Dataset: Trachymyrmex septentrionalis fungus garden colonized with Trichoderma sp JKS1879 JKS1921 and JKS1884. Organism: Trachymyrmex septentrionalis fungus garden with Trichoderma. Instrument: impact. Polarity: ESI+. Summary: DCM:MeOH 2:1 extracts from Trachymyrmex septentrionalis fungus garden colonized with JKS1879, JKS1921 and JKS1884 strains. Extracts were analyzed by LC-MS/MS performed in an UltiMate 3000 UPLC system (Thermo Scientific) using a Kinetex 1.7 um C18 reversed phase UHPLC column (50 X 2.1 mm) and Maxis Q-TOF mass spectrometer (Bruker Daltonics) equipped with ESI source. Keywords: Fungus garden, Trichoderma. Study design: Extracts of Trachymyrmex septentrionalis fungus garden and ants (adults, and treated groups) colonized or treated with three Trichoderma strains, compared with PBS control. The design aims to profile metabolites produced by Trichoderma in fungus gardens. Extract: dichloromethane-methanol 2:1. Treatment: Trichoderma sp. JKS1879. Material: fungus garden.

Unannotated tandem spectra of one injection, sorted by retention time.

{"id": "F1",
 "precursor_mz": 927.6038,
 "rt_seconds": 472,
 "msms": {"927.6011": 100, "768.5021": 3, "767.4904": 6, "741.4767": 10, "582.3708": 5, "581.3668": 16, "556.3527": 7, "555.3483": 18, "483.3803": 4, "465.3027": 4, "453.3103": 4, "440.2503": 5, "396.2506": 4, "395.2444": 16, "369.2232": 6, "368.2483": 4, "355.1969": 7, "340.2570": 4, "337.2787": 4, "209.1158": 4, "169.1260": 5, "151.1156": 4}}

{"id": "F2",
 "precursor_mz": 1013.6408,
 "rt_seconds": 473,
 "msms": {"1013.6421": 100, "1011.6229": 2, "953.6252": 1, "828.5111": 2, "827.5223": 3, "809.5009": 1, "768.4958": 3, "767.4908": 5, "642.3912": 3, "641.3847": 9, "623.3735": 2, "582.3690": 2, "581.3670": 8, "456.2642": 1, "455.2629": 4, "440.2552": 1, "437.2480": 1, "395.2393": 3, "355.1991": 1, "269.1368": 1, "187.1338": 4, "169.1258": 2}}

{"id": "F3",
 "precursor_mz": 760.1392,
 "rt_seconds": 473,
 "msms": {"758.5892": 8, "752.4804": 5, "751.4720": 7, "697.4262": 5, "580.4924": 11, "546.4830": 8, "498.3823": 6, "440.2514": 14, "356.2025": 5, "355.1982": 29, "308.2579": 7, "299.1727": 5, "290.2451": 9, "282.1829": 9, "275.2356": 7, "272.2583": 17, "270.1445": 21, "257.2262": 5, "199.1108": 8, "185.0782": 7, "184.0750": 100, "138.0952": 11}}

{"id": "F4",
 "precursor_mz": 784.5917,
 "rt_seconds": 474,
 "msms": {"784.5859": 5, "766.5856": 5, "749.5770": 6, "748.5735": 10, "733.5815": 11, "732.5786": 21, "655.4956": 5, "654.4937": 11, "641.4805": 9, "640.4787": 24, "638.4960": 5, "637.4926": 5, "475.3787": 9, "474.3786": 30, "456.3664": 6, "453.3058": 7, "368.2535": 10, "269.1868": 8, "236.1498": 13, "212.1651": 5, "185.0778": 5, "184.0749": 100}}

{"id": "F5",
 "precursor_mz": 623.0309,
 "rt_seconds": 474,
 "msms": {"623.0327": 100, "620.7070": 8, "559.0201": 4, "558.0153": 31, "541.0082": 12, "540.0056": 95, "478.9880": 4, "477.9895": 36, "475.9926": 23, "457.9821": 6, "455.9870": 17, "415.9731": 11, "413.9742": 9, "395.9652": 4, "393.9690": 22, "373.9627": 4, "353.9574": 4, "351.9600": 6, "331.9531": 15, "292.9217": 4, "290.9305": 5, "289.9414": 4}}

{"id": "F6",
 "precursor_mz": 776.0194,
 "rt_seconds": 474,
 "msms": {"772.6273": 4, "762.6287": 9, "666.4108": 6, "597.4836": 4, "569.3814": 5, "568.3808": 10, "469.2798": 5, "454.3101": 5, "453.3097": 24, "441.2773": 4, "369.2550": 5, "368.2538": 31, "355.1931": 5, "340.2589": 13, "299.1696": 5, "286.2429": 4, "270.2148": 7, "270.1428": 4, "269.1863": 13, "212.1646": 8, "185.0755": 9, "184.0754": 100}}

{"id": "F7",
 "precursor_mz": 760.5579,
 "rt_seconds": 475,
 "msms": {"546.4904": 3, "499.3795": 3, "498.3785": 15, "355.1924": 3, "308.2562": 8, "292.2604": 5, "291.2514": 5, "290.2455": 9, "278.2491": 4, "275.2409": 6, "274.2531": 8, "273.2214": 6, "272.2576": 14, "270.1449": 3, "261.2220": 4, "257.2265": 9, "236.1490": 5, "185.0793": 7, "184.0749": 100, "156.1026": 4, "138.0954": 15, "126.0953": 5}}

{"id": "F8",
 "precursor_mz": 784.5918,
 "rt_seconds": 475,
 "msms": {"784.5869": 2, "782.5389": 2, "748.5727": 3, "733.5789": 4, "732.5752": 8, "654.4940": 4, "641.4784": 4, "640.4778": 11, "475.3819": 3, "474.3784": 12, "456.3671": 2, "453.3012": 2, "390.2984": 2, "368.2531": 5, "340.2588": 2, "269.1855": 5, "236.1490": 4, "212.1673": 2, "203.0530": 2, "201.0387": 3, "185.0786": 5, "184.0750": 100}}

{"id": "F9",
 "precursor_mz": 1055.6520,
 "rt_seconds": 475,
 "msms": {"1055.6527": 100, "1053.6400": 8, "995.6575": 3, "870.5277": 4, "869.5186": 6, "810.5019": 3, "809.5001": 5, "750.4830": 2, "684.3992": 4, "683.3985": 13, "680.4376": 3, "623.3759": 4, "581.3599": 3, "563.3592": 4, "467.3257": 4, "440.2574": 4, "437.2497": 5, "368.2535": 3, "355.1955": 3, "270.1489": 2, "188.1386": 2, "169.1252": 3}}

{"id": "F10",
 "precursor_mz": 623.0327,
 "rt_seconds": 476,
 "msms": {"623.0325": 93, "620.7047": 9, "559.0195": 5, "558.0165": 36, "541.0104": 10, "540.0068": 100, "478.9909": 5, "477.9902": 41, "475.9919": 29, "457.9854": 6, "455.9878": 16, "415.9722": 17, "413.9746": 16, "395.9659": 4, "393.9702": 22, "373.9622": 5, "351.9599": 7, "331.9532": 13, "291.9376": 5, "289.9438": 8, "269.9382": 5, "125.9956": 5}}

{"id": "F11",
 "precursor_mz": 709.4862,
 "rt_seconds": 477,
 "msms": {"709.4865": 100, "601.3828": 2, "600.3782": 10, "599.3762": 31, "507.3525": 1, "506.3509": 7, "505.3495": 22, "415.2573": 2, "414.2536": 13, "413.2502": 55, "407.2391": 2, "396.2440": 5, "395.2392": 22, "353.2279": 1, "320.2231": 1, "319.2234": 7, "297.1305": 1, "228.1277": 2, "227.1270": 18, "210.1183": 1, "209.1172": 8, "127.1145": 1}}

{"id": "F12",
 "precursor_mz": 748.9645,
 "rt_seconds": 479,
 "msms": {"748.9655": 100, "719.9578": 1, "719.4540": 2, "718.9561": 2, "626.8948": 2, "626.3924": 5, "625.8894": 7, "606.5535": 1, "605.5486": 3, "604.5380": 1, "533.8289": 1, "533.3295": 2, "532.8279": 3, "456.2654": 3, "455.2613": 10, "453.3074": 2, "368.2540": 1, "340.2583": 1, "269.1862": 1, "269.1333": 1, "212.1655": 1, "184.0759": 2}}

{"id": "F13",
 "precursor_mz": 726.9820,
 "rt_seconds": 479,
 "msms": {"666.4183": 8, "569.3826": 12, "568.3799": 35, "567.3489": 8, "532.3854": 12, "469.2771": 21, "454.3128": 16, "453.3065": 71, "441.2804": 15, "369.2562": 20, "368.2531": 100, "356.1926": 16, "341.2608": 8, "340.2582": 32, "299.1715": 15, "286.2391": 11, "270.2175": 17, "270.1895": 11, "269.1862": 63, "242.1505": 9, "212.1655": 33, "184.1721": 12}}

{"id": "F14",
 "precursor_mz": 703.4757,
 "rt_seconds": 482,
 "msms": {"615.3859": 22, "576.3576": 19, "575.3552": 62, "558.3475": 10, "557.3467": 31, "488.2709": 25, "487.2658": 100, "475.2616": 13, "463.2648": 36, "446.2640": 20, "435.2349": 24, "423.2328": 19, "407.2371": 19, "391.2446": 19, "335.2180": 27, "335.1461": 20, "317.2078": 12, "263.1255": 40, "223.1309": 12, "211.0576": 11, "207.1007": 27, "184.0757": 10}}

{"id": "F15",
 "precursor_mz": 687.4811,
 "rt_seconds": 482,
 "msms": {"687.4821": 41, "670.4754": 10, "669.4717": 28, "600.3935": 38, "599.3917": 100, "560.3632": 25, "559.3597": 70, "558.3870": 14, "547.3506": 12, "475.2979": 9, "448.2705": 12, "447.2707": 45, "434.2626": 20, "391.2437": 16, "376.2519": 9, "375.2500": 19, "335.2194": 15, "319.2248": 21, "317.2077": 9, "247.1336": 9, "223.1317": 18, "209.1163": 10}}

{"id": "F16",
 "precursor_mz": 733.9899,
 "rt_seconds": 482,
 "msms": {"680.4330": 10, "581.3658": 11, "569.3837": 14, "568.3813": 42, "532.3828": 18, "469.2775": 26, "468.3247": 21, "467.3215": 85, "441.2816": 16, "383.2730": 25, "382.2691": 100, "356.1914": 15, "355.2732": 10, "354.2741": 32, "299.1710": 17, "286.2359": 11, "284.2046": 13, "283.2013": 67, "270.2172": 18, "242.1512": 13, "226.1809": 54, "198.1862": 24}}

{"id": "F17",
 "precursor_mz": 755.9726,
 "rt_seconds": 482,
 "msms": {"755.9724": 100, "734.5891": 1, "726.9628": 1, "726.4686": 1, "725.9565": 2, "633.9050": 2, "633.3976": 3, "632.8967": 7, "615.5637": 2, "581.3633": 1, "546.4878": 2, "540.8368": 1, "540.3333": 2, "539.8352": 2, "528.4774": 2, "467.3186": 2, "456.2675": 2, "455.2589": 15, "382.2694": 3, "337.2714": 1, "269.1376": 3, "184.0748": 38}}

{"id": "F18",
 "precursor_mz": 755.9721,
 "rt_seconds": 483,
 "msms": {"755.9721": 100, "753.5128": 2, "752.5007": 4, "725.9623": 2, "633.9050": 2, "633.4049": 6, "632.9012": 9, "615.5717": 6, "546.4822": 3, "540.3289": 3, "539.8329": 3, "528.4776": 2, "467.3215": 3, "456.2646": 6, "455.2612": 18, "382.2716": 2, "337.2756": 2, "283.1992": 3, "270.2145": 2, "269.1335": 3, "185.0794": 3, "184.0748": 62}}

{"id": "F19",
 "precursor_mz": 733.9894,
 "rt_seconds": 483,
 "msms": {"591.5673": 10, "569.3836": 12, "568.3798": 33, "532.3813": 16, "469.2778": 22, "468.3249": 21, "467.3208": 77, "441.2825": 17, "383.2725": 20, "382.2687": 100, "356.1935": 15, "354.2742": 27, "299.1708": 15, "286.2364": 12, "284.2057": 11, "283.2010": 76, "270.2166": 20, "242.1525": 12, "227.1817": 12, "226.1815": 63, "198.1861": 36, "184.0751": 12}}

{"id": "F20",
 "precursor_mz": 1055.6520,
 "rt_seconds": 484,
 "msms": {"1055.6526": 100, "996.6360": 1, "995.6328": 2, "871.5287": 1, "870.5265": 2, "869.5253": 4, "811.5096": 1, "810.5047": 3, "809.5018": 6, "685.4023": 1, "684.4036": 4, "683.3971": 12, "624.3741": 2, "623.3779": 4, "564.3566": 1, "563.3544": 4, "437.2510": 2, "395.2388": 2, "269.1335": 1, "187.1342": 2, "169.1248": 2, "127.1156": 1}}

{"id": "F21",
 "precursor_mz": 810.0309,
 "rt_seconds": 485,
 "msms": {"776.4965": 6, "751.4716": 13, "666.4199": 10, "568.3762": 7, "567.3469": 11, "522.3335": 9, "521.8384": 19, "510.3266": 6, "454.3090": 26, "453.3070": 93, "369.2572": 22, "368.2536": 100, "340.2590": 30, "286.2372": 6, "270.1903": 6, "269.1866": 44, "242.1512": 8, "212.1649": 25, "184.1744": 8, "184.0752": 12, "169.1234": 7, "127.1140": 7}}

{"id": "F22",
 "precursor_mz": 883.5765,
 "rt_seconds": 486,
 "msms": {"883.5775": 100, "768.4980": 1, "767.4937": 3, "699.4608": 1, "698.4532": 3, "697.4511": 9, "583.3754": 1, "582.3699": 5, "581.3658": 13, "512.3270": 5, "511.3231": 18, "483.2580": 1, "470.3285": 1, "469.3265": 1, "453.3223": 3, "452.3202": 12, "451.3177": 22, "396.2412": 2, "395.2393": 13, "326.2002": 1, "325.1981": 4, "209.1156": 2}}

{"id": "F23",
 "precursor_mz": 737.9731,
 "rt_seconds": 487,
 "msms": {"735.5950": 13, "734.5906": 19, "724.4760": 13, "565.3690": 8, "522.3369": 13, "521.8347": 25, "474.3784": 10, "454.3083": 17, "453.3062": 70, "435.2373": 9, "369.2552": 22, "368.2529": 100, "341.2589": 7, "340.2597": 34, "270.2158": 9, "270.1882": 9, "269.1853": 68, "242.1512": 8, "213.1678": 7, "212.1655": 38, "184.1709": 18, "129.1065": 8}}

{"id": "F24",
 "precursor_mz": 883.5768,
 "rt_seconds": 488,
 "msms": {"883.5787": 87, "767.4965": 2, "698.4549": 3, "697.4557": 9, "582.3675": 5, "581.3665": 15, "512.3234": 7, "511.3230": 23, "470.3303": 3, "469.3281": 7, "454.3197": 2, "453.3219": 10, "452.3209": 56, "451.3169": 100, "396.2470": 5, "395.2386": 17, "368.2520": 3, "326.2043": 2, "325.1986": 6, "269.1884": 2, "212.1661": 2, "209.1173": 5}}

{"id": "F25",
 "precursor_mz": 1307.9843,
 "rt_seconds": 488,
 "msms": {"881.6527": 1, "880.6536": 4, "879.6509": 6, "492.3485": 1, "471.3354": 1, "470.3314": 6, "469.3285": 22, "453.3228": 5, "452.3210": 29, "451.3171": 100}}

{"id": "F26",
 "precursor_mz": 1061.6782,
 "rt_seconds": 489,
 "msms": {"1061.6804": 100, "1058.6631": 6, "1057.6633": 10, "975.6047": 7, "974.5911": 25, "973.5910": 47, "902.5699": 7, "901.5730": 12, "867.5659": 7, "843.5555": 8, "827.4973": 8, "813.4759": 10, "755.4679": 9, "741.4516": 9, "717.4654": 7, "715.4395": 9, "697.4557": 6, "683.4473": 7, "630.3644": 7, "629.3631": 14, "589.3336": 9, "333.2023": 13}}

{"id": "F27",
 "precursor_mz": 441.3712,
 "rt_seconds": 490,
 "msms": {"441.3710": 100, "439.4979": 4, "438.4958": 7, "423.3597": 7, "288.2379": 5, "287.2378": 13, "235.1679": 5, "233.1908": 8, "200.1209": 6, "191.1818": 5, "189.1657": 6, "187.1134": 4, "185.0983": 5, "177.1669": 6, "157.1051": 9, "149.1379": 4, "149.0988": 7, "135.1201": 6, "133.1046": 3, "121.1049": 6, "109.1061": 4, "95.0907": 6}}

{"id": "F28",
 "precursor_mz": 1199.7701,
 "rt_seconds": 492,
 "msms": {"1199.7710": 100, "1197.7482": 7, "1014.6368": 1, "828.5162": 2, "827.5226": 4, "809.5038": 2, "767.5006": 1, "752.4752": 1, "653.3589": 2, "563.3541": 1, "505.3532": 1, "440.2461": 1, "356.2461": 1, "355.2495": 3, "337.2340": 2, "229.1488": 2, "188.1353": 3, "187.1324": 6, "169.1238": 8, "151.1142": 1, "127.1162": 2, "123.1217": 1}}

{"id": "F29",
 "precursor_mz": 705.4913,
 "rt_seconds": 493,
 "msms": {"618.4067": 25, "617.4009": 67, "599.3912": 17, "576.3588": 14, "575.3549": 44, "557.3434": 24, "488.2687": 33, "487.2661": 100, "475.2691": 16, "464.2693": 20, "463.2648": 78, "446.2638": 16, "445.2574": 11, "391.2431": 15, "335.2169": 18, "323.1449": 11, "311.1459": 14, "263.1260": 20, "223.1316": 29, "211.0576": 16, "207.1001": 18, "184.0755": 24}}

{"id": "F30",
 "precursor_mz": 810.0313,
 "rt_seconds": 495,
 "msms": {"776.4945": 13, "751.4714": 14, "666.4169": 10, "568.3739": 8, "567.3498": 12, "522.8362": 8, "522.3367": 26, "521.8355": 36, "454.3091": 26, "453.3060": 100, "369.2562": 19, "368.2532": 98, "346.2716": 8, "340.2596": 27, "269.1852": 50, "242.1521": 8, "212.1655": 32, "201.0372": 8, "169.1239": 8, "151.1147": 10, "127.1156": 10, "109.1064": 9}}

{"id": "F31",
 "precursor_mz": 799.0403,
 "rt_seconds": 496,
 "msms": {"751.4720": 15, "666.4216": 13, "653.4365": 10, "569.3863": 13, "568.3819": 53, "567.3516": 12, "469.2751": 15, "456.3422": 11, "454.3084": 29, "453.3041": 100, "441.2816": 11, "369.2565": 24, "368.2525": 99, "356.1913": 9, "340.2581": 22, "286.2374": 13, "270.2173": 28, "269.1858": 39, "212.1647": 29, "184.0752": 20, "151.1143": 10, "127.1156": 15}}

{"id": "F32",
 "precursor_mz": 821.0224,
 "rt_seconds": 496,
 "msms": {"821.0223": 72, "751.4741": 32, "666.4202": 20, "599.3769": 30, "569.3825": 18, "568.3774": 37, "469.2736": 19, "454.3049": 29, "453.3050": 100, "440.2531": 27, "439.2912": 56, "369.2571": 20, "368.2532": 59, "355.1957": 27, "354.2398": 42, "340.2626": 18, "270.2188": 20, "270.1433": 26, "269.1832": 38, "212.1640": 22, "184.0750": 27, "169.1248": 21}}

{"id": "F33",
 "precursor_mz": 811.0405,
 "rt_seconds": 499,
 "msms": {"808.5574": 44, "752.4798": 10, "751.4752": 27, "667.4237": 13, "666.4150": 28, "665.4078": 21, "664.4027": 58, "568.3748": 18, "567.3495": 24, "554.3675": 15, "454.3109": 25, "453.3049": 100, "369.2562": 17, "368.2527": 88, "340.2583": 24, "299.1707": 11, "286.2379": 18, "270.2167": 24, "269.1858": 30, "268.2262": 13, "212.1656": 24, "169.1236": 10}}

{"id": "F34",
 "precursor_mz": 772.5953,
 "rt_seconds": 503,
 "msms": {"592.5306": 3, "575.5219": 3, "574.5173": 6, "419.3307": 3, "418.3294": 4, "310.2782": 4, "301.2919": 4, "300.2879": 21, "293.2635": 3, "292.2620": 11, "282.2758": 4, "281.2649": 3, "280.2619": 11, "275.2362": 11, "274.2538": 10, "257.2263": 7, "247.2413": 4, "245.2258": 3, "236.1503": 4, "185.0785": 4, "184.0748": 100, "138.0937": 3}}

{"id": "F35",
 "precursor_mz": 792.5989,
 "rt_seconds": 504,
 "msms": {"792.5986": 11, "776.5942": 12, "775.5938": 44, "774.5884": 78, "760.5977": 11, "759.5974": 37, "758.5949": 81, "756.5805": 13, "705.5095": 10, "704.5120": 15, "663.5074": 13, "552.3872": 11, "513.3622": 16, "512.3572": 57, "499.3795": 28, "498.3777": 85, "496.3613": 22, "494.3488": 15, "480.3682": 17, "236.1498": 61, "185.0773": 11, "184.0750": 100}}

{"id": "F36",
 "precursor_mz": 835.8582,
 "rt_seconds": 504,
 "msms": {"782.4818": 16, "751.4850": 13, "750.4910": 19, "738.4122": 18, "697.4253": 20, "653.3596": 23, "484.3130": 13, "467.3239": 17, "453.3053": 12, "441.2513": 22, "440.2498": 76, "382.2703": 19, "368.2514": 16, "356.2005": 25, "355.1975": 100, "283.2018": 13, "282.1809": 16, "271.1484": 11, "270.1455": 59, "242.1521": 13, "199.1081": 23, "151.1147": 11}}

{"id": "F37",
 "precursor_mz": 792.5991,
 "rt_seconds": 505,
 "msms": {"792.6019": 11, "776.5941": 13, "775.5892": 53, "774.5868": 99, "760.6006": 14, "759.5946": 41, "758.5935": 90, "756.5832": 11, "704.5071": 15, "664.5068": 9, "663.5036": 11, "552.3878": 14, "513.3618": 19, "512.3563": 53, "499.3805": 33, "498.3771": 100, "496.3615": 19, "494.3470": 18, "480.3666": 18, "236.1498": 69, "185.0760": 9, "184.0752": 84}}

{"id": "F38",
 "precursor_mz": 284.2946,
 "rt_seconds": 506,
 "msms": {"284.2934": 100, "282.2863": 1, "267.2874": 3, "266.2834": 24, "264.2693": 1, "252.2690": 1, "224.2408": 2, "210.2174": 1, "210.1219": 1, "200.2058": 1, "196.2058": 1, "190.2296": 1, "182.1912": 1, "168.1748": 1, "161.0998": 1, "154.1635": 1, "112.1134": 2, "102.0966": 1, "98.1032": 2, "97.1068": 2, "95.0916": 1, "95.0572": 1}}

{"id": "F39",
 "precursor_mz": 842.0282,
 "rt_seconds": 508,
 "msms": {"842.0286": 100, "783.4826": 3, "782.4771": 5, "752.4716": 3, "751.4714": 7, "738.4147": 6, "697.4249": 7, "666.4187": 4, "653.3617": 5, "641.3878": 5, "567.3469": 3, "484.3120": 3, "455.2574": 4, "453.3051": 7, "441.2531": 4, "440.2491": 18, "399.2580": 3, "368.2516": 4, "356.1978": 6, "355.1961": 24, "270.1447": 11, "199.1084": 4}}

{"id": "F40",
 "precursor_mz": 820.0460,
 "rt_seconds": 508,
 "msms": {"751.4685": 19, "666.4195": 15, "569.3810": 12, "568.3818": 40, "567.3510": 14, "510.3298": 9, "469.2755": 16, "454.3074": 29, "453.3051": 100, "369.2564": 27, "368.2535": 99, "340.2589": 26, "286.2363": 10, "270.2177": 27, "269.1859": 30, "242.1514": 10, "212.1653": 24, "187.1347": 13, "184.1710": 10, "184.0730": 11, "169.1261": 10, "127.1160": 11}}

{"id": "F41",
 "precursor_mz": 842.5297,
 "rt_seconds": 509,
 "msms": {"842.5259": 38, "751.4697": 21, "697.4316": 20, "653.3630": 21, "641.3860": 21, "484.3063": 18, "468.3242": 20, "467.3230": 36, "453.3078": 25, "441.2506": 21, "440.2483": 59, "383.2717": 20, "382.2661": 29, "368.2548": 24, "356.1988": 17, "355.1960": 100, "284.2015": 18, "283.2029": 19, "282.1782": 15, "270.1441": 43, "226.1834": 21, "199.1076": 23}}

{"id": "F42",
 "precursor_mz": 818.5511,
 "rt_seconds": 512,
 "msms": {"765.4894": 19, "680.4334": 27, "581.3646": 25, "568.3767": 22, "469.2753": 23, "468.3266": 32, "467.3226": 100, "453.3043": 42, "383.2697": 32, "382.2686": 82, "368.2549": 29, "356.1949": 17, "355.2729": 17, "354.2756": 21, "299.1729": 20, "286.2358": 24, "283.2015": 57, "270.2168": 48, "268.2254": 26, "226.1811": 40, "213.1953": 15, "184.0734": 19}}

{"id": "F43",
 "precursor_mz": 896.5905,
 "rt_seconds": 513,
 "msms": {"752.4751": 16, "751.4720": 30, "667.4261": 9, "666.4188": 19, "568.3776": 7, "567.3501": 14, "515.3293": 12, "514.8276": 22, "510.3276": 9, "454.3101": 27, "453.3061": 100, "440.2534": 7, "439.2921": 7, "369.2566": 17, "368.2533": 72, "355.1989": 10, "340.2589": 17, "269.1859": 28, "212.1663": 17, "187.1353": 7, "169.1236": 7, "127.1162": 13}}

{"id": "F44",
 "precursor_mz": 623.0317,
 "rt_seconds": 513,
 "msms": {"623.0321": 100, "620.7062": 18, "558.0154": 33, "541.0082": 10, "540.0048": 93, "478.9884": 6, "477.9892": 33, "475.9919": 19, "457.9841": 5, "455.9871": 17, "415.9716": 14, "413.9773": 13, "395.9668": 5, "393.9708": 22, "351.9588": 6, "331.9514": 13, "290.9283": 5, "289.9436": 7, "287.9490": 4, "245.9375": 4}}

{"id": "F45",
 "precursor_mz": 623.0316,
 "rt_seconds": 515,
 "msms": {"623.0312": 100, "620.7085": 22, "559.0195": 4, "558.0162": 32, "541.0092": 14, "540.0044": 97, "478.9910": 5, "477.9879": 42, "475.9930": 24, "457.9828": 7, "455.9855": 23, "415.9713": 16, "413.9764": 15, "393.9691": 28, "373.9622": 5, "353.9517": 5, "351.9598": 11, "333.9510": 4, "331.9532": 12, "329.9542": 5, "291.9388": 5, "289.9441": 6}}

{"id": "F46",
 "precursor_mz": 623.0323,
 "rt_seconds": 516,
 "msms": {"623.0319": 89, "620.7037": 24, "558.0181": 33, "541.0089": 12, "540.0061": 100, "478.9833": 6, "477.9879": 37, "475.9942": 22, "457.9828": 7, "455.9872": 20, "416.9633": 4, "415.9730": 17, "413.9760": 15, "393.9712": 19, "353.9544": 5, "351.9586": 7, "331.9528": 12, "329.9585": 4, "291.9421": 6, "289.9432": 6, "287.9474": 6, "269.9375": 4}}

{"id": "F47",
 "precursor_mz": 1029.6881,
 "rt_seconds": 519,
 "msms": {"1029.6860": 88, "943.6086": 19, "942.6022": 61, "941.5987": 100, "923.5833": 21, "853.5114": 30, "795.5040": 25, "782.4863": 17, "781.4828": 32, "757.4844": 18, "755.4684": 17, "739.4753": 16, "699.4481": 16, "683.4478": 16, "669.4006": 20, "643.3790": 18, "630.3729": 16, "629.3674": 29, "627.3863": 15, "587.3528": 16, "571.3638": 14, "335.2168": 22}}

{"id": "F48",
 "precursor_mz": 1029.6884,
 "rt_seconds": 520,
 "msms": {"1029.6863": 100, "942.6012": 39, "941.5993": 68, "902.5713": 19, "901.5661": 44, "883.5607": 18, "813.4846": 42, "781.4869": 23, "755.4722": 29, "741.4552": 33, "739.4723": 18, "699.4405": 18, "683.4457": 19, "653.3653": 21, "643.3856": 24, "629.3687": 47, "589.3319": 25, "571.3581": 22, "557.3433": 20, "453.3092": 20, "445.2561": 19, "335.2166": 24}}

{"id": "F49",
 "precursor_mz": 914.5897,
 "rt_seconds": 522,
 "msms": {"914.5886": 43, "808.4945": 10, "752.4795": 19, "751.4730": 49, "737.4584": 11, "667.4249": 14, "666.4182": 30, "568.3768": 18, "567.3497": 22, "514.8324": 10, "454.3101": 28, "453.3057": 100, "439.2900": 27, "369.2583": 17, "368.2534": 72, "354.2365": 16, "340.2573": 17, "270.2191": 16, "269.1862": 15, "212.1659": 12, "187.1336": 10, "169.1259": 13}}

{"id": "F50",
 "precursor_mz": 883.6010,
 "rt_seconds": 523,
 "msms": {"754.5026": 8, "752.4739": 15, "751.4720": 29, "666.4194": 17, "569.3834": 9, "568.3800": 29, "567.3515": 16, "510.3283": 8, "469.2746": 12, "456.3402": 8, "454.3082": 29, "453.3064": 100, "384.2213": 7, "369.2563": 14, "368.2541": 64, "340.2597": 14, "286.2366": 13, "270.2176": 18, "269.1856": 22, "268.2271": 9, "242.1492": 8, "212.1653": 17}}

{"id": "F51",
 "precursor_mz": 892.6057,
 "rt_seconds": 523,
 "msms": {"754.5086": 9, "752.4757": 11, "751.4740": 26, "666.4141": 16, "569.3898": 8, "568.3835": 21, "567.3518": 15, "510.3273": 8, "469.2782": 13, "454.3075": 23, "453.3070": 100, "369.2556": 12, "368.2534": 63, "355.1958": 12, "340.2583": 13, "286.2360": 13, "270.2191": 15, "269.1862": 12, "212.1665": 26, "187.1338": 10, "169.1251": 8, "127.1143": 11}}

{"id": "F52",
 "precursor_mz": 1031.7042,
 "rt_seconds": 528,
 "msms": {"1031.7051": 95, "945.6243": 21, "944.6165": 66, "943.6185": 100, "783.5092": 26, "755.4722": 17, "731.4615": 15, "715.4738": 14, "699.4457": 15, "630.3749": 16, "629.3716": 32, "617.3682": 15, "613.3680": 14, "611.3600": 18, "587.3556": 19, "557.3348": 19, "531.3245": 20, "431.2372": 14, "368.2587": 15, "335.2175": 26, "207.1012": 15, "181.0503": 19}}

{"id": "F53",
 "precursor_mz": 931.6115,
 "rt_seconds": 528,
 "msms": {"766.4904": 20, "765.4880": 42, "751.4758": 14, "681.4360": 12, "680.4321": 23, "581.3633": 21, "529.3442": 16, "528.8452": 16, "524.3468": 11, "468.3268": 36, "467.3228": 100, "453.3059": 32, "383.2721": 17, "382.2699": 69, "368.2525": 19, "354.2724": 13, "283.2028": 30, "226.1803": 27, "198.1863": 11, "187.1345": 12, "169.1245": 21, "151.1121": 14}}

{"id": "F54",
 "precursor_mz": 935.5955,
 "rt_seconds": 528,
 "msms": {"935.5974": 100, "767.4980": 17, "766.4914": 26, "765.4877": 23, "752.4757": 22, "751.4688": 50, "666.4239": 30, "567.3541": 16, "468.3219": 36, "467.3226": 68, "454.3088": 23, "453.3063": 100, "383.2715": 16, "382.2691": 49, "368.2513": 69, "354.2739": 15, "340.2593": 16, "283.1985": 28, "270.2177": 14, "269.1833": 20, "242.1516": 15, "226.1788": 24}}

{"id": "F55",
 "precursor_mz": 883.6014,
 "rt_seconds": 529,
 "msms": {"751.4742": 21, "666.4180": 17, "568.3836": 32, "567.3525": 12, "510.3194": 12, "454.3084": 31, "453.3068": 100, "440.2478": 13, "438.3212": 11, "384.2204": 11, "369.2560": 20, "368.2525": 88, "355.1958": 16, "340.2577": 21, "286.2378": 16, "270.2169": 26, "270.1437": 11, "269.1859": 27, "268.2284": 11, "212.1660": 29, "187.1341": 13, "184.1699": 11}}

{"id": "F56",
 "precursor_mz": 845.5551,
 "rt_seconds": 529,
 "msms": {"776.4821": 13, "751.4753": 17, "666.4208": 17, "567.3472": 11, "522.3439": 8, "521.8373": 13, "510.3279": 11, "483.2946": 10, "454.3096": 34, "453.3063": 96, "369.2574": 26, "368.2534": 100, "340.2581": 32, "286.2373": 8, "269.1861": 49, "242.1507": 13, "212.1640": 17, "187.1328": 8, "184.1715": 7, "169.1217": 9, "151.1155": 9, "127.1144": 12}}

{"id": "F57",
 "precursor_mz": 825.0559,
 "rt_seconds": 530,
 "msms": {"752.4788": 18, "751.4780": 34, "667.4278": 11, "666.4174": 31, "568.3775": 13, "567.3513": 27, "510.3263": 12, "469.2755": 11, "454.3105": 21, "453.3072": 90, "441.2798": 18, "384.2249": 11, "369.2598": 19, "368.2534": 100, "340.2584": 29, "299.1718": 12, "286.2382": 32, "270.2202": 41, "269.1866": 41, "268.2250": 22, "212.1670": 15, "129.1072": 11}}

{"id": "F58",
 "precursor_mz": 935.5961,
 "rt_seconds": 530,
 "msms": {"935.6043": 21, "765.4909": 12, "752.4753": 16, "751.4779": 46, "666.4191": 27, "568.3815": 15, "567.3435": 16, "469.2802": 14, "468.3297": 19, "467.3202": 62, "454.3102": 24, "453.3080": 98, "382.2678": 41, "368.2523": 100, "354.2765": 14, "283.2045": 23, "270.2173": 23, "269.1892": 23, "226.1800": 20, "212.1672": 16, "187.1353": 19, "169.1249": 20}}

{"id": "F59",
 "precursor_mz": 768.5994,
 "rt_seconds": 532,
 "msms": {"768.5998": 7, "752.5995": 11, "751.5897": 39, "750.5891": 74, "736.6014": 9, "735.5945": 36, "734.5932": 75, "733.5790": 8, "732.5784": 13, "681.5125": 9, "680.5100": 23, "639.5031": 7, "528.3902": 8, "512.3569": 22, "496.3623": 8, "494.3457": 13, "475.3806": 28, "474.3779": 100, "456.3679": 21, "237.1538": 7, "236.1502": 47, "144.1045": 7}}

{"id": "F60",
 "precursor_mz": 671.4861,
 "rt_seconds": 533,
 "msms": {"671.4871": 50, "654.4809": 13, "653.4796": 26, "584.4021": 45, "583.3950": 100, "543.4028": 14, "542.3931": 43, "488.3505": 13, "487.3371": 20, "445.2886": 14, "432.2787": 16, "431.2759": 49, "418.2659": 25, "391.2444": 26, "338.2785": 13, "337.2753": 21, "335.2155": 21, "277.2174": 12, "247.1292": 19, "223.1303": 22, "209.1160": 15, "153.0548": 12}}
